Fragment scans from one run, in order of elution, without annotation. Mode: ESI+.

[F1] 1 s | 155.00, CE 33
s [> 33 %]	135.89 / 136.78
m [8–33 %]	108.88 / 110.03
w [≤ 8 %]	94.97 / 122.97 / 126.04 / 126.95 / 138.01 / 155.04

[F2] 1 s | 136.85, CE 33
s [> 33 %]	118.85
w [≤ 8 %]	136.89

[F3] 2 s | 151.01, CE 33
s [> 33 %]	122.95 / 132.85
m [8–33 %]	132.02 / 150.92
w [≤ 8 %]	88.99 / 122.04 / 124.10 / 131.30

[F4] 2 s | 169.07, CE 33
s [> 33 %]	140.99
m [8–33 %]	140.05 / 150.04 / 151.02 / 152.12
w [≤ 8 %]	122.14 / 123.05

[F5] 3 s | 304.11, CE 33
s [> 33 %]	286.85
m [8–33 %]	199.14

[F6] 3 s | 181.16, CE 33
s [> 33 %]	133.01 / 134.04 / 163.03
m [8–33 %]	135.07
w [≤ 8 %]	132.03 / 136.04 / 148.95 / 151.89 / 161.91 / 164.00

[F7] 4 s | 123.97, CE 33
s [> 33 %]	106.95 / 123.89
w [≤ 8 %]	67.92 / 78.77 / 94.91 / 106.05

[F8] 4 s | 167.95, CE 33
s [> 33 %]	149.91 / 151.08
m [8–33 %]	121.14 / 122.02 / 134.75 / 138.91 / 140.08 / 148.95
w [≤ 8 %]	123.09 / 167.95

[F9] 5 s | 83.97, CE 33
s [> 33 %]	83.90

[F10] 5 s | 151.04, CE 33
s [> 33 %]	122.98 / 131.89 / 132.90
m [8–33 %]	122.06 / 124.13 / 150.94
w [≤ 8 %]	88.98 / 104.93 / 106.96 / 134.09

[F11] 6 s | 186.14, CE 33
s [> 33 %]	156.97 / 166.96 / 167.98 / 168.89
m [8–33 %]	109.95 / 137.96 / 139.14 / 153.03 / 158.11 / 169.92

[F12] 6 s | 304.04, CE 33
s [> 33 %]	287.00
m [8–33 %]	199.14 / 286.23
w [≤ 8 %]	110.87 / 285.25

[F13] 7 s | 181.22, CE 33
s [> 33 %]	133.04 / 134.08 / 135.05
m [8–33 %]	162.98
w [≤ 8 %]	132.06 / 136.03 / 148.91 / 161.94 / 164.00

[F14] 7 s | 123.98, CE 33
s [> 33 %]	106.84 / 123.93
m [8–33 %]	67.89

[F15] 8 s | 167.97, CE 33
s [> 33 %]	149.03 / 149.88 / 150.96
m [8–33 %]	120.92 / 121.95 / 135.07 / 138.95 / 140.14
w [≤ 8 %]	123.05 / 168.08

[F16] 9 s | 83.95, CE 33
s [> 33 %]	83.90
w [≤ 8 %]	82.97

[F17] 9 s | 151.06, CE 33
s [> 33 %]	122.89 / 131.81 / 132.84 / 151.00
m [8–33 %]	122.06 / 124.02
w [≤ 8 %]	88.71 / 105.02 / 107.00 / 130.95

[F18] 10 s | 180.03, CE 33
s [> 33 %]	133.00 / 134.07 / 163.06
m [8–33 %]	132.11 / 135.07 / 150.98 / 160.96 / 161.99
w [≤ 8 %]	122.96 / 146.94

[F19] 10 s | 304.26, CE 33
s [> 33 %]	286.80
m [8–33 %]	199.07
w [≤ 8 %]	285.33 / 286.13

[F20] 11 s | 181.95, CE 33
s [> 33 %]	133.01 / 134.04 / 135.06 / 163.98
m [8–33 %]	163.21
w [≤ 8 %]	135.99 / 148.95 / 160.99 / 162.01 / 165.11

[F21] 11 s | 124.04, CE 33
s [> 33 %]	106.93 / 123.91
m [8–33 %]	67.81
w [≤ 8 %]	105.83

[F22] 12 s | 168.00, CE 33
s [> 33 %]	149.18 / 150.00 / 151.07
m [8–33 %]	120.95 / 122.04 / 135.04 / 140.09
w [≤ 8 %]	123.00 / 138.96 / 167.90

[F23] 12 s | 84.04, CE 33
s [> 33 %]	83.90
w [≤ 8 %]	83.01

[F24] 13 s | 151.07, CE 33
s [> 33 %]	122.99 / 131.89 / 133.02
m [8–33 %]	121.97 / 124.08 / 151.02
w [≤ 8 %]	88.99 / 105.04 / 131.22 / 134.05

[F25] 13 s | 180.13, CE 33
s [> 33 %]	133.04 / 134.02 / 163.15
m [8–33 %]	132.01 / 135.09 / 161.03 / 161.96
w [≤ 8 %]	122.96 / 146.81 / 151.02

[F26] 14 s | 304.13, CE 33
s [> 33 %]	286.86
m [8–33 %]	199.18
w [≤ 8 %]	285.52

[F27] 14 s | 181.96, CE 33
s [> 33 %]	132.95 / 133.88 / 134.96
m [8–33 %]	163.21 / 163.95
w [≤ 8 %]	135.94 / 148.96 / 161.91 / 164.92

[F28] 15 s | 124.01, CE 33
s [> 33 %]	106.80 / 123.96
w [≤ 8 %]	67.87 / 78.76 / 95.00

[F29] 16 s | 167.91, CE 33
s [> 33 %]	149.88 / 151.05
m [8–33 %]	121.00 / 122.00 / 138.92 / 140.00 / 148.93
w [≤ 8 %]	123.13 / 131.15 / 134.78

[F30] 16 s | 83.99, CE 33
s [> 33 %]	83.92
w [≤ 8 %]	83.06

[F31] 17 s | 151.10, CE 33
s [> 33 %]	122.94 / 131.88 / 132.89
m [8–33 %]	122.03 / 123.98 / 150.99
w [≤ 8 %]	88.99 / 104.98 / 107.00 / 134.00

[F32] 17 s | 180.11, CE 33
s [> 33 %]	132.97 / 134.01 / 163.05
m [8–33 %]	132.21 / 135.05 / 160.96 / 161.95
w [≤ 8 %]	123.03 / 146.75 / 150.98

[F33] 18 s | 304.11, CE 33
s [> 33 %]	286.95
m [8–33 %]	199.06 / 286.01

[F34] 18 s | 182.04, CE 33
s [> 33 %]	132.95 / 133.88 / 134.95 / 163.89
m [8–33 %]	162.98
w [≤ 8 %]	104.97 / 136.00 / 160.95 / 161.86 / 164.94

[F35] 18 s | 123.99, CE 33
s [> 33 %]	106.87 / 124.03
w [≤ 8 %]	67.99 / 94.95

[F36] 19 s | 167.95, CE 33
s [> 33 %]	120.88 / 149.82 / 150.97
m [8–33 %]	121.95 / 139.06 / 139.98 / 148.92
w [≤ 8 %]	122.97 / 134.98 / 168.04

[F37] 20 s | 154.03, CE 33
s [> 33 %]	135.75
m [8–33 %]	134.86
w [≤ 8 %]	94.93 / 106.90 / 108.95 / 120.90 / 124.99 / 125.99 / 136.99 / 153.92

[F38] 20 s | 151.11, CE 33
s [> 33 %]	122.90 / 131.91 / 132.93
m [8–33 %]	121.95 / 124.01 / 150.95
w [≤ 8 %]	88.95 / 104.96 / 107.04 / 109.03

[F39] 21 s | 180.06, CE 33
s [> 33 %]	133.08 / 134.01 / 163.07
m [8–33 %]	131.94 / 135.10 / 161.00 / 162.03
w [≤ 8 %]	123.13 / 146.92 / 150.98

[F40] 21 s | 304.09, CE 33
s [> 33 %]	287.01
m [8–33 %]	199.14 / 286.24
w [≤ 8 %]	285.20

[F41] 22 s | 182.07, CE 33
s [> 33 %]	133.06 / 134.05 / 135.03
m [8–33 %]	163.23 / 163.98
w [≤ 8 %]	104.93 / 136.07 / 162.05 / 165.07

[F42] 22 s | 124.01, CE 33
s [> 33 %]	106.86 / 123.93
w [≤ 8 %]	67.86 / 78.78 / 95.09

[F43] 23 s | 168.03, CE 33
s [> 33 %]	149.23 / 149.88 / 151.06
m [8–33 %]	120.96 / 121.85 / 138.95 / 140.07
w [≤ 8 %]	122.98 / 131.88 / 167.87

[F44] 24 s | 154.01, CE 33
s [> 33 %]	135.15 / 135.81
w [≤ 8 %]	94.97 / 106.90 / 109.05 / 121.04 / 124.92 / 125.93 / 136.98 / 153.83

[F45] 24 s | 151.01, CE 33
s [> 33 %]	123.07 / 131.80 / 132.97
m [8–33 %]	122.07 / 124.05 / 151.02
w [≤ 8 %]	89.03 / 104.96 / 106.90 / 108.91

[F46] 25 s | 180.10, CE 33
s [> 33 %]	132.98 / 134.06 / 163.04
m [8–33 %]	131.92 / 134.99 / 160.97 / 162.06
w [≤ 8 %]	122.93 / 146.90 / 150.89

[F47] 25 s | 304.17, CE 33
s [> 33 %]	286.85
m [8–33 %]	199.15 / 286.20
w [≤ 8 %]	285.38

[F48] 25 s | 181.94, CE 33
s [> 33 %]	132.99 / 134.05 / 135.04
m [8–33 %]	163.08 / 163.95
w [≤ 8 %]	135.96 / 148.87 / 161.04 / 162.03 / 165.15

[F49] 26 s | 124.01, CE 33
s [> 33 %]	106.88 / 123.99
w [≤ 8 %]	67.84 / 78.90 / 95.06

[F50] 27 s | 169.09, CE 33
s [> 33 %]	141.14 / 150.98
m [8–33 %]	140.14 / 149.85 / 151.94
w [≤ 8 %]	121.99 / 122.98

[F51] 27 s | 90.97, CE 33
s [> 33 %]	90.88
m [8–33 %]	72.88
w [≤ 8 %]	61.77

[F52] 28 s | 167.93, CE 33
s [> 33 %]	121.05 / 149.92 / 151.05
m [8–33 %]	121.97 / 138.94 / 139.93 / 148.97
w [≤ 8 %]	123.04 / 134.74 / 167.90

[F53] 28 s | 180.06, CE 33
s [> 33 %]	132.98 / 133.93 / 163.02
m [8–33 %]	132.01 / 135.01 / 161.03 / 161.93
w [≤ 8 %]	123.03 / 151.02 / 180.05

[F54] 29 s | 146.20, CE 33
s [> 33 %]	71.92 / 129.05
m [8–33 %]	74.91 / 111.96
w [≤ 8 %]	57.93 / 127.01 / 145.99

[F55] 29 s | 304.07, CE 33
s [> 33 %]	286.30 / 287.03
m [8–33 %]	199.05
w [≤ 8 %]	111.01

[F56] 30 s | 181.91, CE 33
s [> 33 %]	132.95 / 133.96 / 135.03
m [8–33 %]	163.00 / 163.90
w [≤ 8 %]	136.02 / 148.92 / 160.88 / 161.90 / 164.99

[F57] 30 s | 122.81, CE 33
s [> 33 %]	104.93
m [8–33 %]	122.97

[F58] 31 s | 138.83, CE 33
s [> 33 %]	120.78
m [8–33 %]	138.97
w [≤ 8 %]	68.86 / 92.88 / 94.93 / 96.76 / 109.96 / 111.05

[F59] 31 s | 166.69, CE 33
s [> 33 %]	148.77
m [8–33 %]	120.86 / 134.93
w [≤ 8 %]	123.02 / 137.92 / 138.86 / 152.85 / 166.90

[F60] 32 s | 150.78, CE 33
s [> 33 %]	132.88
m [8–33 %]	123.03 / 131.80 / 150.94
w [≤ 8 %]	122.06

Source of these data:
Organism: Nicotiana tabacum
Material: leaf
Method: LC-MS positive ion mode, Thermo LTQ
Strain: White Burley
Study: M-CMV infected Nicotiana tabacum
